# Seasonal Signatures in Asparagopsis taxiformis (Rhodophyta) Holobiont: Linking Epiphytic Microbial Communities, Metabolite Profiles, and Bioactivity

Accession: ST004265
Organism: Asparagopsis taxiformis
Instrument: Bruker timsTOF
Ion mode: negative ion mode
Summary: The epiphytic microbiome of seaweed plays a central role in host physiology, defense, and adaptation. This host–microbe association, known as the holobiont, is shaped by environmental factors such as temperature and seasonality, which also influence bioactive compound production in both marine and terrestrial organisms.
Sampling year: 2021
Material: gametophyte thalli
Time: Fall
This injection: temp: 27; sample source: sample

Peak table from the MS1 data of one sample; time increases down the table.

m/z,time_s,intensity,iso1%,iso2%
281.9170,29,4.8e4,-,-
182.8249,29,4.1e4,-,-
394.8362,29,3.6e4,-,-
392.8382,29,3.5e4,-,-
220.8861,29,2.7e4,-,-
283.9148,29,2.4e4,-,-
279.9189,29,2.4e4,-,-
180.8269,29,2.3e4,-,-
184.8228,29,2.1e4,-,-
294.7611,29,2.0e4,-,-
250.9414,29,2.0e4,-,-
300.7552,29,2.0e4,-,-
252.9393,29,1.9e4,-,-
286.7397,29,1.8e4,-,-
280.8676,29,1.7e4,-,-
196.8888,29,1.5e4,-,-
375.6048,29,1.3e4,-,-
176.9028,29,1.1e4,-,-
373.6068,29,1.0e4,-,-
377.6029,29,7.8e3,-,-
338.8180,29,7.3e3,-,-
300.8142,29,7.1e3,-,-
172.8834,29,6.7e3,-,-
220.9089,29,6.5e3,-,-
184.9279,29,6.2e3,-,-
438.8258,29,6.1e3,-,-
212.9511,29,5.9e3,-,-
204.8964,29,4.9e3,-,-
202.8981,29,4.8e3,-,-
130.9983,29,4.4e3,-,-
172.8430,31,1.6e7,1,49
170.8449,31,8.6e6,1,-
216.8328,31,6.7e6,2,54
214.8349,31,3.5e6,2,-
262.8383,31,2.3e6,3,48
260.8403,31,1.1e6,3,-
244.8278,31,6.9e5,3,46
242.8299,31,3.4e5,-,-
220.8292,31,3.1e5,-,-
490.6627,31,1.8e5,-,-
128.8932,31,1.6e5,-,-
264.8195,31,1.5e5,-,-
508.6731,31,1.5e5,-,-
434.6727,31,1.4e5,-,-
488.6648,31,1.2e5,-,-
126.8955,31,1.2e5,-,-
492.6606,31,1.2e5,-,-
506.6751,31,1.0e5,-,-
510.6709,31,1.0e5,-,-
436.6707,31,9.1e4,-,-
432.6748,31,9.0e4,-,-
218.8487,31,7.7e4,-,-
324.7541,31,7.1e4,-,-
326.7519,31,6.8e4,-,-
222.9070,31,6.7e4,-,-
224.9049,31,6.6e4,-,-
340.7494,31,5.6e4,-,-
526.6838,31,5.4e4,-,-
130.8905,31,4.0e4,-,-
528.6823,31,3.5e4,-,-
524.6856,31,3.5e4,-,-
200.8781,31,3.2e4,-,-
308.7414,31,3.2e4,-,-
462.6678,31,3.1e4,-,-
306.7434,31,3.1e4,-,-
486.6671,31,3.0e4,-,-
322.7563,31,2.4e4,-,-
438.6682,31,2.4e4,-,-
328.7497,31,2.3e4,-,-
346.7777,31,2.2e4,-,-
464.6661,31,2.2e4,-,-
346.7375,31,2.0e4,-,-
460.6696,31,2.0e4,-,-
348.7348,31,2.0e4,-,-
338.7510,31,1.9e4,-,-
179.0381,31,1.5e4,-,-
192.8960,31,1.4e4,-,-
190.8983,31,1.3e4,-,-
340.8157,31,1.3e4,-,-
181.0536,31,1.2e4,-,-
103.0038,31,1.2e4,-,-
266.8174,31,1.1e4,-,-
304.7456,31,1.0e4,-,-
178.9573,31,1.0e4,-,-
252.7515,31,9.6e3,-,-
310.7392,31,9.5e3,-,-
298.8167,31,9.4e3,-,-
364.7469,31,9.2e3,-,-
250.7535,31,8.8e3,-,-
174.9387,31,8.4e3,-,-
348.7763,31,8.0e3,-,-
171.0663,31,7.9e3,-,-
252.8330,31,7.6e3,-,-
376.7486,31,7.0e3,-,-
175.0261,31,5.8e3,-,-
350.7331,31,5.6e3,-,-
442.6781,31,5.5e3,-,-
296.8205,31,5.5e3,-,-
320.7392,31,5.3e3,-,-
440.6805,31,5.1e3,-,-
